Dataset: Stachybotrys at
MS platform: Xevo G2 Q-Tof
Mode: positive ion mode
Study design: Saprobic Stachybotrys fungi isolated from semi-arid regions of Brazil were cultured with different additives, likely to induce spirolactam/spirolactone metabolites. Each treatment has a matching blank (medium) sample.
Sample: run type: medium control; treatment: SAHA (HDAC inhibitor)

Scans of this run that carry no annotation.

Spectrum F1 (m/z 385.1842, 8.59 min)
strong (>30%): 385.1790
medium (5-30%): 70.0650 88.0213 107.0870 108.0874 120.0647 142.0637 161.0577 176.0416 177.9608 186.0278 186.0909 191.1727 199.0770 211.2106 211.9497 218.1962 222.0931 261.9160 271.1096 274.8378 278.9081 295.1493 305.1333 312.9688 314.9749 315.8861 324.3278 327.0619 327.1593 338.9136 348.3586 360.3791 365.3557 365.9129 383.0176

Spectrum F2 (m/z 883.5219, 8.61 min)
strong (>30%): 837.5042 838.5091 881.4924
medium (5-30%): 385.1751 424.2508 452.2827 629.3163 675.3237 677.3264 819.4823 820.5006 821.5065 839.5106 865.4932 866.5046 867.4999
weak (<5%): 254.1332 271.1410 383.1883 427.2029 547.2186 660.2498 676.3173 783.1799 840.5076 841.3962 849.1649 855.8329 873.0388

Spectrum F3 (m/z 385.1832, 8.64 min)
strong (>30%): 385.1796
medium (5-30%): 95.9528 110.0699 116.9520 119.0847 129.9896 131.9719 145.0993 149.0297 159.0766 161.0580 166.0043 203.0641 208.1751 221.9636 228.0720 230.9770 241.1826 244.1592 244.9739 248.0471 259.0739 270.0810 295.0754 295.9168 309.7977 319.0623 321.1082 324.3210 327.1076 342.2288 347.2245 347.9009 353.2178 378.0540 383.1817

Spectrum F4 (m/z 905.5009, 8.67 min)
strong (>30%): 905.4897
weak (<5%): 155.1076 187.0594 197.1312 199.1392 213.1156 256.1365 269.1306 303.1591 355.1976 410.2906 423.2585 472.1744 565.2159 567.2486 596.3562 628.7781 641.3542 642.2285 642.3550 659.3831 663.3391 671.8176 706.7755 718.3049 734.2551 775.2186 801.1829 817.1577 846.4418 859.1622 878.5498 896.2600 902.0284 903.4084 903.4586

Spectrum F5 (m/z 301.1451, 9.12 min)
strong (>30%): 301.1423
medium (5-30%): 84.0817 95.0830 97.9874 100.0386 100.1161 107.9638 117.0683 119.0638 123.1173 129.0311 141.0337 154.9913 159.1166 165.9980 171.0792 175.0703 179.0753 182.9463 187.1526 203.0010 206.8201 211.1440 220.8915 223.0052 227.2084 237.9500 240.2731 246.0854 249.9104 257.2398 267.1770 280.9106 282.2868 298.1462 299.1117

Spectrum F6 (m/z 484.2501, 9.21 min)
strong (>30%): 484.2484
medium (5-30%): 97.1007 112.0741 116.9641 119.0622 123.1147 148.0629 149.0222 165.0145 188.0636 241.1011 287.1374 298.1023 303.1014 309.9396 317.2184 331.2207 337.1643 341.0565 378.0235 379.2339 384.1306 390.3531 393.2362 393.2643 399.2310 420.7768 423.1613 439.1915 464.2261 467.7505 468.2262 469.3130 477.3354 479.9583 482.3230

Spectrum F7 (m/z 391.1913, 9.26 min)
strong (>30%): 391.1868
medium (5-30%): 67.0558 69.0698 96.9182 107.9660 120.0820 121.0243 154.0033 158.1055 165.0550 173.1065 189.0113 195.1246 200.0476 209.0441 214.8712 216.0005 221.0303 232.9885 233.0561 239.0316 241.0613 249.1579 263.0805 268.0032 281.0965 303.1122 323.9229 328.4067 333.1495 333.1752 353.3498 357.1817 365.8585 373.2237 377.7217

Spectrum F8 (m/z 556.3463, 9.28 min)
strong (>30%): 348.1583 556.3416
medium (5-30%): 107.9671 118.0639 119.0830 123.1132 133.0898 134.1051 136.1148 137.0586 163.0385 170.0983 172.0996 173.0648 186.1301 189.1605 190.1692 232.1346 248.1128 249.0726 287.1430 288.1455 290.1405 292.0977 339.9902 344.7776 347.1040 357.2044 371.2236 396.1585 424.2432 472.2019 479.0212 479.3927 523.3060 554.2979

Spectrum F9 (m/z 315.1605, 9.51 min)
strong (>30%): 86.0966 257.1183 315.1582
medium (5-30%): 80.0492 81.0709 88.0749 102.0906 103.0527 109.0994 115.0528 119.0846 133.0840 137.1290 144.0571 147.1165 149.0260 161.1340 166.0474 169.1608 172.0527 184.8615 187.0788 195.1180 199.0770 199.1214 201.0554 215.0746 242.0809 258.1246 259.1237 265.0643 273.1502 275.1269 280.0198 313.2405 313.3184

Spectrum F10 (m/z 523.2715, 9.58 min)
strong (>30%): 523.2665
medium (5-30%): 119.0836 161.1288 203.1783 243.0630 261.0751 303.1950 479.2739
weak (<5%): 101.0626 104.1099 111.0774 120.0818 160.0506 223.0658 224.9989 228.1893 232.1336 301.2928 307.1211 331.0765 332.2110 337.1852 355.2200 396.1585 414.1817 415.1786 445.2914 459.1714 463.0908 464.1540 480.1282 484.2929 495.8000 506.2186 521.2548 521.3627

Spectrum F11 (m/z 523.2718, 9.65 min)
strong (>30%): 523.2648
medium (5-30%): 67.0544 98.0579 109.0772 115.0776 133.0837 133.1023 180.0366 182.9953 186.1251 187.0961 201.0521 242.1053 243.2107 258.9214 261.0729 272.0410 287.1371 331.0832 358.1403 364.7716 396.1744 398.1559 409.2487 443.3357 461.8211 463.2784 465.1480 465.2570 482.3156 487.2806 489.2779 503.3179 504.7245 521.1618 521.2764

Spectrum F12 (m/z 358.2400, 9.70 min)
strong (>30%): 358.2364
medium (5-30%): 57.0723 78.9849 81.0701 83.0851 97.1021 105.0330 107.0839 109.1012 113.0425 119.0071 128.0642 129.0740 133.0695 133.0986 135.0653 146.0601 148.0842 149.0626 150.0624 163.0776 164.1428 165.0926 166.0759 171.0820 227.1430 255.1111 257.1610 284.1605 297.1855 315.1581 319.0771 321.2357 333.2795 341.2539 356.2252
